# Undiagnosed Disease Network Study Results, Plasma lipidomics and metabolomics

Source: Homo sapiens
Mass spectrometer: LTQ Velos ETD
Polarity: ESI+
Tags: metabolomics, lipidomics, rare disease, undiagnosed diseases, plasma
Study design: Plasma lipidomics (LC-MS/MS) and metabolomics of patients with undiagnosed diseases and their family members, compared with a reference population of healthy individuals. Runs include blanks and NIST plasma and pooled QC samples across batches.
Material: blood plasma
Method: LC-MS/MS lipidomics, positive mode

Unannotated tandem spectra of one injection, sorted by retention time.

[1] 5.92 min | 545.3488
536.362 20%
529.435 15%
528.283 93%
527.444 100%
526.604 48%
513.392 15%
510.398 22%
501.408 15%
491.825 14%
483.514 25%
481.419 24%
469.103 18%
459.276 16%
450.174 13%
447.052 13%
427.109 13%
415.189 15%
414.510 13%
387.430 29%
378.857 13%
377.144 24%
355.266 19%
319.044 19%
313.152 14%
289.257 20%
273.052 13%
271.097 18%
269.276 16%
259.228 13%
256.116 16%
235.136 19%
221.019 13%
211.241 22%
184.184 17%
183.091 17%
167.105 17%

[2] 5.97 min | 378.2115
363.269 9%
361.264 92%
360.267 100%
359.374 16%
343.293 26%
342.242 9%
332.346 8%
322.241 19%
321.208 14%
320.326 9%
318.295 15%
300.727 6%
272.946 7%
266.334 6%
248.147 48%
231.162 15%
215.155 6%
179.226 7%
171.152 8%
169.182 7%
165.199 7%
159.165 8%
157.133 36%
155.110 8%
142.136 22%
141.160 37%
139.092 12%
131.131 8%
128.988 10%
123.137 33%
115.041 49%
113.092 47%
111.088 32%
109.150 13%
99.120 69%
97.085 41%

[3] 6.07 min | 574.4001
566.031 9%
557.368 100%
556.567 59%
555.593 23%
539.303 58%
529.637 5%
524.949 5%
523.355 9%
521.382 9%
516.417 6%
514.464 6%
511.489 8%
499.252 7%
497.305 16%
487.313 14%
486.576 6%
481.473 7%
451.419 5%
445.308 5%
444.290 8%
411.261 5%
401.299 9%
369.317 6%
356.383 5%
329.305 5%
321.084 6%
315.115 7%
265.057 4%
263.245 9%
248.992 6%
207.186 5%
205.050 4%
195.157 7%
191.248 6%
179.113 6%
169.139 6%

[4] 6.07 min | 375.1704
375.172 64%
320.113 4%
319.109 100%
263.047 51%

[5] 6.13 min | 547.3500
538.820 8%
538.146 11%
530.428 65%
529.438 100%
528.729 17%
515.433 10%
512.427 11%
503.501 11%
502.517 6%
501.452 8%
493.472 5%
488.260 21%
487.289 68%
485.448 8%
474.107 4%
471.254 5%
470.263 4%
459.345 10%
452.447 6%
447.320 9%
433.314 5%
417.268 17%
413.342 5%
386.263 6%
363.351 4%
362.272 8%
359.246 6%
357.339 7%
327.254 5%
319.210 6%
303.258 7%
284.319 5%
269.263 6%
243.139 4%
185.067 5%
113.115 4%

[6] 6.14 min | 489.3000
489.307 4%
472.360 100%
433.220 39%
432.269 13%
377.163 3%
376.223 2%

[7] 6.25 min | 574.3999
566.174 4%
565.314 11%
557.330 100%
556.424 40%
555.505 10%
539.358 45%
538.572 8%
529.583 7%
521.457 7%
516.375 14%
515.349 5%
514.489 6%
513.490 5%
500.350 5%
499.355 4%
497.280 11%
493.497 4%
482.090 6%
481.151 17%
471.312 5%
444.361 10%
443.393 5%
416.011 6%
401.327 12%
383.325 5%
369.210 4%
367.328 5%
295.121 6%
271.197 6%
255.248 8%
239.233 6%
227.203 4%
211.102 8%
169.133 6%
165.154 4%
153.173 4%

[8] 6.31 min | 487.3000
470.320 5%
469.275 10%
431.891 4%
431.177 100%
375.176 9%

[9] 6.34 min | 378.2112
369.427 7%
361.203 74%
360.290 100%
359.361 19%
343.247 15%
342.326 10%
332.387 8%
318.204 12%
316.325 5%
311.205 5%
295.215 5%
278.214 5%
262.996 6%
248.194 38%
230.960 12%
229.138 5%
227.954 5%
196.929 6%
193.137 7%
191.238 6%
181.127 8%
179.167 6%
171.132 10%
165.140 6%
159.151 11%
157.001 42%
155.177 11%
142.115 10%
141.041 37%
131.039 7%
123.140 29%
115.134 42%
112.960 36%
111.124 23%
109.141 22%
97.088 39%

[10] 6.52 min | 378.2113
378.216 100%
361.218 46%
360.262 88%
359.348 13%
343.295 10%
327.206 6%
318.125 8%
314.949 4%
311.214 5%
295.140 6%
290.250 7%
289.016 5%
287.053 4%
278.208 4%
248.075 27%
243.094 6%
231.092 7%
220.233 6%
195.118 8%
171.071 11%
157.119 26%
155.029 9%
142.131 9%
141.049 18%
137.053 12%
131.125 8%
125.136 8%
123.134 24%
115.087 24%
113.044 13%
111.114 17%
101.121 21%
99.092 47%
97.069 34%
95.070 13%
93.119 5%

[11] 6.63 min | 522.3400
522.347 8%
504.335 4%
186.077 28%
185.077 37%
184.073 100%
104.107 3%

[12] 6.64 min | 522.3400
504.954 3%
504.344 100%
503.367 21%
502.409 4%
186.041 21%
185.052 31%
184.077 74%

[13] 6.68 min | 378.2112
369.289 9%
361.265 75%
360.339 100%
343.177 19%
342.257 12%
336.099 14%
332.322 12%
326.395 6%
320.249 7%
318.168 16%
311.157 10%
290.264 11%
271.071 7%
248.185 22%
231.136 6%
195.167 6%
171.125 6%
157.065 42%
155.164 11%
142.052 15%
141.183 28%
139.182 8%
131.115 7%
127.055 7%
125.072 8%
123.051 31%
115.057 51%
113.105 35%
111.088 42%
109.133 13%
101.110 23%
99.109 41%
97.002 48%
95.119 11%
93.091 8%
85.085 13%

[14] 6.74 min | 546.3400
546.343 12%
528.333 7%
527.332 5%
186.077 18%
185.077 32%
184.073 100%
125.000 3%
105.110 11%
104.107 38%

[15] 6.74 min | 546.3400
529.382 7%
528.381 53%
527.428 100%
526.571 3%
186.096 2%
185.069 8%
184.105 27%

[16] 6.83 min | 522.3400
522.344 22%
504.335 10%
503.332 2%
186.077 24%
185.077 36%
184.073 100%
105.110 12%
104.107 41%

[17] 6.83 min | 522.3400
504.374 100%
503.397 58%
502.442 4%
186.047 5%
185.078 11%
184.081 27%

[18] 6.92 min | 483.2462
483.247 64%
465.317 2%
464.313 8%
439.221 3%
337.273 11%
299.258 2%
185.077 6%
184.073 100%
146.982 21%
105.110 2%
104.107 38%

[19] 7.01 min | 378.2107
361.143 61%
360.245 100%
359.324 18%
350.295 6%
343.238 18%
342.368 11%
336.396 6%
335.352 6%
320.199 7%
318.219 17%
311.157 6%
294.145 6%
290.321 5%
248.146 25%
231.128 9%
201.060 5%
197.249 5%
190.984 5%
182.218 5%
179.188 5%
171.076 5%
163.156 5%
156.998 37%
142.153 5%
141.066 24%
137.154 15%
125.049 12%
123.102 17%
115.129 30%
113.088 30%
109.074 7%
101.122 13%
99.090 41%
97.115 22%
95.110 6%
93.094 6%

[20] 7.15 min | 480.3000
480.300 18%
463.260 8%
462.318 100%
461.336 16%
460.309 5%
420.313 3%
419.268 4%
339.302 18%
338.268 7%
337.287 5%

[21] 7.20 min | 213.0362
196.240 11%
195.137 100%
185.142 30%
171.219 13%
169.220 8%
167.160 17%
155.144 11%
153.191 35%
151.142 7%
135.117 7%
111.120 8%
109.110 6%
88.124 6%
82.954 3%
72.092 4%

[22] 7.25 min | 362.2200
345.176 100%
334.372 4%
327.180 7%
326.234 8%
320.384 4%
318.352 3%
307.224 3%
306.179 4%
305.205 5%
302.275 6%
287.157 3%
285.206 3%
274.178 3%
271.150 3%
260.199 5%
245.161 3%
232.167 6%
215.095 3%
201.108 3%
181.235 6%
179.224 4%
171.178 4%
169.091 3%
157.105 19%
155.130 4%
151.172 3%
141.092 5%
137.160 5%
123.156 6%
115.141 8%
113.090 17%
111.114 9%
101.053 12%
99.037 18%
97.076 16%
95.134 5%

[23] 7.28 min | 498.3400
498.344 6%
480.333 4%
186.077 35%
185.077 44%
184.073 100%
104.106 3%

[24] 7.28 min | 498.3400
498.334 6%
481.330 2%
480.372 100%
479.376 50%
478.393 4%
186.071 22%
185.041 35%
184.052 90%

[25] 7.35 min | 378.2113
361.181 76%
360.250 100%
350.288 8%
343.311 19%
332.276 8%
320.252 10%
318.187 23%
315.169 6%
302.311 8%
293.243 7%
248.165 31%
247.150 6%
231.084 7%
195.142 7%
171.204 11%
169.144 6%
159.192 11%
157.119 39%
155.170 13%
141.988 8%
141.144 23%
139.040 9%
127.034 6%
125.073 6%
124.062 8%
123.087 28%
115.094 36%
113.136 32%
111.034 23%
109.107 10%
101.025 22%
99.098 46%
97.060 32%
93.118 7%
85.013 8%
83.055 8%

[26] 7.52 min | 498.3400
498.345 18%
480.334 7%
479.331 4%
186.077 20%
185.077 36%
184.073 100%
105.110 12%
104.107 40%

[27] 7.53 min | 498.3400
480.334 25%
479.391 100%
185.071 7%
184.113 24%
105.139 2%
104.138 6%

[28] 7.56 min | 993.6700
498.344 42%
497.342 62%
496.339 41%
480.334 7%
479.331 11%
478.329 8%
258.109 3%
186.077 6%
185.077 19%
184.073 100%
125.000 2%
105.110 11%
104.107 60%

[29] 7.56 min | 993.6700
934.762 2%
601.465 34%
600.481 44%
599.476 24%
512.392 4%
511.403 7%
510.413 5%
498.342 58%
497.386 100%
496.418 73%
480.366 9%
479.352 15%
478.361 11%

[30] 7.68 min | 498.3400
498.344 15%
480.334 11%
315.279 3%
186.077 30%
185.076 40%
184.073 100%
124.999 2%
105.110 15%
104.107 44%

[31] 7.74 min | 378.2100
369.268 6%
361.223 59%
360.307 100%
359.288 15%
343.225 20%
342.193 6%
336.307 5%
332.354 9%
327.277 5%
318.259 12%
290.291 6%
287.178 6%
284.292 8%
275.339 6%
248.145 25%
195.214 6%
194.072 6%
167.163 7%
157.054 29%
155.174 8%
142.134 17%
141.120 34%
139.130 8%
137.162 6%
133.147 5%
123.138 25%
121.156 6%
117.053 5%
115.101 33%
113.093 25%
111.054 21%
109.150 9%
101.141 26%
99.120 55%
97.103 25%
85.111 6%

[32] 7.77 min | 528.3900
528.392 51%
510.382 12%
345.326 2%
184.073 100%
104.107 42%

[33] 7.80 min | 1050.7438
530.401 7%
529.398 49%
523.358 8%
522.355 48%
511.388 10%
504.344 10%
258.110 3%
185.077 3%
184.073 100%
125.000 3%
104.107 56%

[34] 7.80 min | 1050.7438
1032.796 2%
991.718 2%
632.533 40%
631.664 2%
625.486 41%
543.416 7%
536.385 7%
529.430 95%
528.730 7%
523.310 3%
522.365 100%
511.389 16%
504.368 15%

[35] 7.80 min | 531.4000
531.404 16%
513.393 10%
348.340 3%
186.077 25%
185.077 37%
184.073 100%
125.000 2%
106.110 2%
105.110 15%
104.107 43%

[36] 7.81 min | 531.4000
513.389 100%
512.419 58%
511.477 4%
186.124 5%
185.064 10%
184.059 24%

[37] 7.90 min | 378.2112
361.192 83%
360.289 100%
359.354 13%
343.380 16%
342.724 17%
336.299 6%
327.337 6%
320.247 9%
318.252 29%
311.293 6%
303.866 6%
293.341 9%
248.115 30%
231.146 9%
225.169 6%
224.111 10%
213.166 6%
195.168 25%
191.242 6%
185.237 7%
171.066 15%
159.107 12%
157.086 38%
153.067 6%
142.142 9%
141.162 30%
137.105 11%
131.149 8%
125.044 13%
123.158 34%
113.118 43%
111.119 26%
101.139 25%
99.041 48%
97.068 41%
85.097 11%

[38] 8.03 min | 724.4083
716.242 29%
707.554 100%
706.335 89%
694.563 13%
693.716 14%
689.500 36%
688.296 30%
680.788 19%
679.642 15%
677.586 13%
666.575 11%
665.524 14%
664.538 35%
663.529 34%
649.777 17%
648.389 11%
637.499 14%
636.514 17%
621.496 10%
617.894 11%
608.191 15%
605.487 11%
603.401 14%
599.147 14%
594.531 14%
593.447 15%
581.088 15%
544.407 10%
536.153 14%
493.410 12%
491.362 16%
464.419 14%
423.101 12%
351.097 10%
335.139 10%
248.259 15%

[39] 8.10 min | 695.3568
687.055 23%
678.628 28%
677.483 100%
663.484 23%
659.746 13%
658.953 20%
649.517 28%
647.590 11%
637.536 36%
635.336 44%
621.464 25%
607.460 31%
591.504 14%
565.350 39%
563.394 14%
549.298 14%
537.343 14%
535.474 13%
521.349 22%
507.331 16%
493.339 18%
477.272 20%
465.303 15%
439.345 14%
423.390 14%
421.305 18%
419.353 12%
407.375 15%
405.269 15%
393.317 27%
391.286 15%
367.252 12%
363.428 16%
321.341 19%
251.187 11%
184.089 35%

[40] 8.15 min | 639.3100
639.308 16%
583.248 100%
582.245 21%
527.185 29%
526.182 15%
471.122 2%
395.090 8%
394.089 8%
393.085 5%
339.029 2%
338.025 3%
337.022 3%
